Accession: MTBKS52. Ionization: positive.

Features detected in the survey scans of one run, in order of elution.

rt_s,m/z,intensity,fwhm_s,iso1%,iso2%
958,551.515,2.5e1,5,-,-
958,124.085,1.2e1,5,-,-
959,592.583,4.7e1,6,-,-
959,141.985,4.4e1,6,-,-
959,647.638,2.3e1,5,-,-
959,609.599,2.1e1,6,-,-
959,628.601,1.9e1,4,-,-
959,101.008,1.2e1,3,-,-
959,578.573,5.2e1,6,-,-
959,632.613,5.0e1,8,-,-
959,579.561,2.7e1,5,-,-
959,575.529,2.1e1,5,-,-
959,547.499,1.7e1,5,-,-
960,228.197,5.9e1,5,-,-
960,624.654,4.7e1,6,-,-
960,548.509,3.6e1,5,-,-
960,644.617,3.0e1,11,-,-
960,140.962,2.0e1,6,-,-
960,520.494,1.9e1,4,-,-
960,142.994,1.9e1,6,-,-
960,182.191,1.7e1,11,-,-
960,657.623,1.6e1,6,-,-
960,157.089,1.3e1,8,-,-
960,140.996,3.7e1,19,-,-
960,630.596,2.9e1,7,-,-
960,660.652,2.8e1,6,-,-
960,665.394,2.5e1,2,-,-
960,136.016,9.1e0,4,-,-
960,175.151,9.1e0,3,-,-
961,552.552,5.1e1,17,-,-
961,592.575,4.9e1,11,-,-
961,634.625,3.7e1,17,-,-
961,310.741,3.3e1,4,-,-
961,617.578,2.4e1,4,-,-
961,539.532,2.2e1,4,-,-
961,690.680,2.0e1,8,-,-
961,115.974,1.0e1,3,-,-
961,406.332,3.3e1,3,-,-
961,649.647,1.9e1,5,-,-
961,483.465,1.2e1,5,-,-
961,587.513,1.2e1,5,-,-
961,411.250,8.1e0,2,-,-
961,702.527,7.7e0,4,-,-
962,222.148,6.0e1,5,-,-
962,275.279,3.6e1,5,-,-
962,560.516,2.8e1,11,-,-
962,113.015,2.4e1,4,-,-
962,537.527,1.8e1,5,-,-
962,492.267,2.0e1,3,-,-
962,391.280,1.9e1,5,-,-
963,578.559,4.6e1,4,-,-
963,580.577,4.5e1,4,-,-
963,596.607,3.5e1,9,-,-
963,145.960,2.8e1,7,-,-
963,551.527,2.4e1,3,-,-
963,672.636,2.2e1,5,-,-
963,614.559,2.1e1,5,-,-
963,703.679,9.1e0,4,-,-
963,251.176,8.3e0,5,-,-
964,592.583,5.4e1,8,-,-
964,606.590,5.0e1,8,-,-
964,526.534,3.4e1,8,-,-
964,600.538,1.6e1,5,-,-
964,704.702,1.1e1,6,-,-
964,184.990,5.5e1,5,-,-
964,554.574,4.2e1,7,-,-
964,182.967,4.2e1,9,-,-
964,676.682,2.3e1,10,-,-
964,569.573,1.9e1,5,-,-
964,927.260,1.6e1,7,-,-
964,339.337,1.6e1,5,-,-
964,663.462,1.3e1,6,-,-
964,613.672,9.5e0,4,-,-
965,139.991,5.8e1,15,-,-
965,606.599,4.9e1,12,-,-
965,632.602,3.1e1,3,-,-
965,533.486,2.3e1,7,-,-
965,575.534,1.8e1,5,-,-
965,142.990,1.6e1,4,-,-
965,101.510,1.5e1,9,-,-
965,677.665,1.3e1,5,-,-
965,519.468,9.7e0,4,-,-
965,103.959,2.7e1,7,-,-
965,522.503,2.6e1,12,-,-
965,553.545,1.8e1,3,-,-
965,680.688,1.4e1,4,-,-
965,105.952,1.4e1,3,-,-
965,698.641,1.2e1,4,-,-
966,646.626,3.5e1,5,-,-
966,186.981,2.3e1,5,-,-
966,707.493,1.7e1,6,-,-
967,566.576,5.1e1,6,-,-
967,578.565,4.9e1,13,52,-
967,588.536,3.2e1,3,-,-
967,512.528,2.3e1,5,-,-
967,623.622,2.0e1,4,-,-
967,716.205,1.2e1,4,-,-
967,170.102,1.2e1,4,-,-
967,110.016,9.1e0,5,-,-
967,564.546,5.1e1,8,-,-
967,608.610,5.1e1,6,-,-
967,146.986,3.3e1,5,-,-
967,660.626,2.5e1,6,-,-
967,539.536,2.2e1,13,-,-
967,928.252,1.4e1,6,-,-
968,702.683,2.0e1,3,-,-
968,443.344,1.8e1,3,-,-
968,561.510,1.5e1,3,-,-
968,568.580,5.5e1,10,-,-
968,566.561,4.5e1,8,-,-
968,636.650,3.0e1,7,-,-
968,548.515,2.9e1,7,-,-
968,591.563,2.7e1,8,-,-
968,690.689,2.7e1,11,-,-
968,624.647,2.6e1,5,-,-
968,406.334,2.4e1,4,-,-
968,136.025,1.6e1,5,-,-
968,547.507,1.3e1,6,-,-
968,542.567,1.2e1,5,-,-
969,576.543,3.9e1,5,-,-
969,579.575,3.3e1,4,-,-
969,632.611,3.2e1,10,-,-
969,510.506,2.4e1,5,-,-
969,645.609,2.1e1,6,-,-
969,145.955,1.9e1,5,-,-
969,535.476,1.3e1,4,-,-
969,620.607,5.1e1,8,-,-
969,141.958,2.4e1,8,-,-
970,113.016,2.6e1,7,-,-
970,629.581,1.5e1,6,-,-
970,138.980,1.1e1,5,-,-
970,562.535,3.3e1,13,-,-
970,616.580,2.9e1,4,-,-
970,157.090,1.5e1,5,-,-
970,635.615,1.4e1,5,-,-
970,112.089,1.2e1,3,-,-
970,284.298,1.1e1,5,-,-
970,102.089,1.1e1,5,-,-
970,659.628,9.2e0,6,-,-
971,552.548,5.4e1,14,-,-
971,358.312,3.1e1,4,-,-
971,391.299,1.1e1,8,-,-
971,112.114,8.1e0,5,-,-
971,594.599,4.9e1,7,-,-
971,550.535,3.6e1,6,-,-
971,565.552,2.9e1,8,-,-
971,671.659,2.3e1,5,-,-
971,570.603,1.3e1,8,-,-
972,184.986,5.4e1,7,-,-
972,634.629,3.9e1,9,55,-
972,624.623,3.6e1,4,-,-
972,524.514,3.5e1,10,-,-
972,582.596,3.4e1,3,-,-
972,569.577,2.0e1,6,-,-
972,528.548,1.4e1,6,-,-
972,695.725,1.3e1,5,-,-
972,147.937,1.3e1,6,-,-
972,663.468,1.2e1,4,-,-
972,593.586,2.9e1,9,-,-
972,589.544,2.1e1,3,-,-
972,546.510,2.1e1,5,-,-
972,597.606,1.8e1,10,-,-
972,625.645,1.6e1,4,-,-
972,527.544,1.3e1,4,-,-
972,114.018,9.1e0,5,-,-
973,638.665,3.7e1,4,-,-
973,579.559,3.0e1,7,-,-
973,676.696,1.9e1,3,-,-
973,631.592,1.7e1,6,-,-
973,493.443,1.1e1,3,-,-
973,101.506,1.0e1,6,-,-
973,576.556,3.4e1,3,-,-
973,567.562,3.1e1,18,-,-
973,577.539,2.8e1,8,-,-
973,651.654,1.7e1,5,-,-
973,149.934,1.2e1,3,-,-
973,627.563,1.0e1,3,-,-
973,115.964,7.6e0,4,-,-
974,536.510,3.0e1,3,-,-
974,617.578,2.3e1,5,-,-
974,644.623,2.1e1,5,-,-
974,615.578,1.8e1,3,-,-
974,707.725,8.1e0,4,-,-
974,548.516,2.6e1,5,-,-
975,592.571,4.1e1,5,-,-
975,243.884,2.9e1,10,-,-
975,546.500,2.2e1,5,-,-
975,558.511,1.4e1,6,-,-
975,494.467,1.1e1,4,-,-
975,576.556,3.4e1,3,-,-
975,534.495,2.2e1,9,-,-
975,672.636,2.1e1,5,-,-
975,186.981,1.7e1,5,-,-
975,112.516,1.7e1,12,-,-
975,718.731,1.7e1,3,-,-
975,129.993,1.4e1,2,-,-
976,635.162,4.0e1,2,-,-
976,310.317,3.2e1,2,-,-
976,666.670,2.4e1,5,-,-
976,603.573,1.9e1,11,-,-
976,642.223,1.9e1,3,-,-
976,580.575,4.5e1,14,-,-
976,102.129,3.3e1,22,-,-
976,498.501,2.2e1,7,-,-
976,658.638,1.6e1,5,-,-
976,629.594,1.4e1,5,-,-
976,142.098,8.1e0,5,-,-
977,622.625,3.6e1,4,-,-
977,630.598,3.3e1,10,-,-
977,413.279,3.1e1,4,-,-
977,619.601,2.3e1,7,-,-
977,112.085,1.7e1,3,-,-
977,124.089,1.1e1,7,-,-
977,105.959,1.1e1,6,-,-
977,652.672,3.0e1,4,-,-
977,496.483,2.5e1,5,-,-
977,526.528,2.2e1,3,-,-
978,562.538,2.9e1,11,-,-
978,599.524,1.5e1,6,-,-
978,337.336,4.8e1,5,-,-
978,579.569,2.8e1,4,-,-
978,676.653,2.4e1,4,-,-
978,520.486,2.2e1,5,-,-
978,927.251,1.8e1,4,-,-
978,100.014,1.3e1,4,-,-
979,648.644,3.1e1,5,-,-
979,536.522,2.8e1,7,-,-
979,609.618,2.5e1,4,-,-
979,600.546,1.9e1,5,-,-
979,136.021,1.4e1,4,-,-
980,624.650,3.9e1,9,-,-
980,512.526,1.9e1,4,-,-
980,124.084,1.0e1,5,-,-
980,676.673,2.3e1,5,-,-
980,569.578,1.4e1,3,-,-
980,721.619,9.1e0,4,-,-
980,110.017,8.1e0,7,-,-
981,578.556,5.2e1,4,-,-
981,618.599,3.5e1,6,-,-
981,616.572,3.2e1,4,-,-
981,603.560,2.3e1,6,-,-
981,663.457,9.1e0,4,-,-
981,590.568,3.7e1,4,-,-
981,566.555,3.5e1,4,-,-
981,632.601,2.9e1,5,62,-
981,658.651,1.7e1,3,-,-
981,170.099,1.5e1,4,-,-
981,142.989,1.1e1,11,-,-
981,881.605,1.1e1,5,-,-
981,543.440,8.9e0,3,-,-
982,592.573,4.4e1,9,-,-
982,662.655,2.8e1,4,-,-
982,182.966,2.8e1,12,-,-
982,551.536,2.5e1,2,-,-
982,677.672,2.2e1,4,-,-
982,706.736,2.0e1,5,-,-
982,112.089,1.1e1,5,-,-
982,597.520,1.1e1,5,-,-
982,147.938,9.1e0,4,-,-
982,650.649,3.4e1,13,-,-
982,556.569,1.5e1,4,-,-
982,619.442,1.4e1,3,-,-
982,101.009,9.0e0,7,-,-
983,338.347,5.2e1,5,-,-
983,660.647,3.0e1,8,-,-
983,602.564,2.9e1,19,-,-
983,591.564,2.9e1,10,-,-
983,548.521,2.7e1,10,-,-
983,102.088,1.8e1,3,-,-
983,284.912,1.3e1,3,-,-
983,113.016,1.2e1,4,-,-
983,284.298,1.1e1,6,-,-
983,354.291,9.1e0,5,-,-
983,102.130,3.6e1,5,-,-
983,243.891,2.3e1,5,-,-
983,561.515,1.5e1,4,-,-
983,100.008,1.2e1,4,-,-
984,636.638,3.7e1,4,-,-
984,662.665,2.9e1,3,-,-
984,524.522,2.4e1,3,-,-
984,586.544,2.3e1,4,-,-
984,532.481,1.9e1,5,-,-
984,149.025,1.2e1,3,-,-
984,667.679,1.2e1,3,-,-
984,184.989,3.6e1,11,-,-
984,642.588,2.1e1,12,-,-
984,399.303,2.0e1,5,-,-
984,450.401,1.1e1,3,-,-
985,578.566,4.4e1,7,-,-
985,596.602,3.0e1,7,-,-
985,630.591,2.9e1,3,-,-
985,661.650,1.7e1,3,-,-
985,147.934,1.3e1,3,-,-
985,171.148,1.2e1,7,-,-
985,592.586,4.7e1,4,-,-
985,643.297,4.6e1,3,-,-
985,523.516,1.4e1,6,-,-
986,141.961,2.4e1,8,-,-
986,628.579,1.9e1,6,-,-
986,482.400,1.5e1,4,-,-
986,110.017,9.1e0,4,-,-
986,215.126,1.8e1,4,-,-
986,173.084,8.1e0,6,-,-
987,146.983,4.3e1,29,-,-
987,564.558,3.6e1,3,-,-
987,143.960,2.9e1,4,-,-
987,497.472,1.0e1,5,-,-
987,736.695,8.1e0,6,-,-
987,548.511,2.5e1,7,-,-
987,514.535,1.8e1,5,-,-
987,672.656,1.6e1,3,-,-
987,569.565,1.6e1,5,-,-
988,580.580,5.0e1,6,-,-
988,594.600,5.0e1,9,-,-
988,546.498,1.7e1,4,-,-
988,584.625,1.5e1,7,-,-
988,129.986,1.0e1,5,-,-
988,634.629,4.3e1,6,-,-
988,606.585,3.9e1,4,-,-
988,552.543,3.5e1,13,-,-
988,664.666,3.4e1,7,-,-
988,170.095,1.3e1,4,-,-
988,523.498,1.3e1,5,-,-
988,560.517,1.2e1,5,-,-
989,612.189,4.7e1,8,-,-
989,625.203,2.6e1,5,-,-
989,658.625,1.8e1,3,-,-
989,112.097,1.6e1,6,-,-
989,105.958,1.5e1,11,-,-
989,749.543,1.4e1,4,-,-
989,589.558,1.2e1,5,-,-
989,694.701,2.0e1,4,-,-
989,521.486,1.2e1,5,-,-
989,142.994,8.9e0,4,-,-
990,620.605,3.9e1,11,-,-
990,596.611,3.2e1,7,-,-
990,581.577,2.2e1,5,-,-
990,617.559,2.0e1,4,-,-
990,243.885,1.8e1,7,-,-
990,518.470,1.5e1,4,-,-
990,149.934,1.4e1,12,-,-
990,414.266,9.3e0,5,-,-
990,608.605,4.2e1,19,50,-
990,587.535,1.9e1,5,-,-
990,661.649,1.7e1,7,-,-
990,702.682,1.5e1,5,-,-
991,338.346,4.7e1,4,-,-
991,535.499,2.0e1,5,-,-
991,494.469,1.9e1,9,-,-
991,633.599,1.6e1,3,-,-
991,619.586,2.9e1,6,-,-
991,536.511,2.3e1,4,-,-
991,399.307,1.7e1,8,-,-
991,136.026,1.5e1,7,-,-
991,355.287,1.3e1,3,-,-
992,678.686,3.0e1,4,-,-
992,670.630,2.1e1,6,-,-
992,698.651,1.1e1,6,-,-
992,493.456,9.2e0,6,-,-
992,406.332,3.1e1,12,-,-
992,561.504,1.4e1,4,-,-
992,704.693,1.2e1,5,-,-
992,145.961,1.1e1,8,-,-
993,147.930,1.2e1,4,-,-
993,450.392,9.1e0,3,-,-
993,550.536,3.1e1,3,-,-
993,538.542,2.2e1,7,-,-
993,250.180,1.6e1,4,-,-
993,228.190,1.3e1,4,-,-
994,217.108,2.5e1,11,-,-
994,534.495,1.4e1,3,-,-
994,606.580,4.8e1,6,-,-
994,604.579,3.8e1,10,-,-
994,568.586,3.5e1,3,-,-
994,578.557,3.5e1,3,-,-
994,552.552,3.2e1,8,-,-
994,660.634,2.4e1,3,-,-
994,648.644,2.4e1,4,-,-
994,591.559,2.3e1,12,-,-
994,551.530,2.3e1,16,-,-
994,588.536,1.9e1,4,-,-
994,383.286,8.2e0,6,-,-
995,536.523,3.0e1,5,-,-
995,718.691,1.4e1,3,-,-
995,606.593,3.4e1,4,-,-
995,537.511,2.3e1,4,-,-
995,616.588,2.0e1,5,-,-
995,675.637,1.4e1,5,-,-
995,647.625,1.3e1,7,-,-
995,245.132,8.1e0,3,-,-
996,102.130,3.5e1,10,-,-
996,540.542,2.0e1,4,-,-
996,702.701,1.3e1,5,-,-
996,592.570,3.6e1,5,-,-
996,636.633,2.9e1,12,-,-
996,603.555,2.8e1,5,-,-
996,536.514,2.1e1,3,-,-
996,565.535,2.0e1,4,-,-
996,243.885,1.5e1,4,-,-
996,633.633,1.4e1,6,-,-
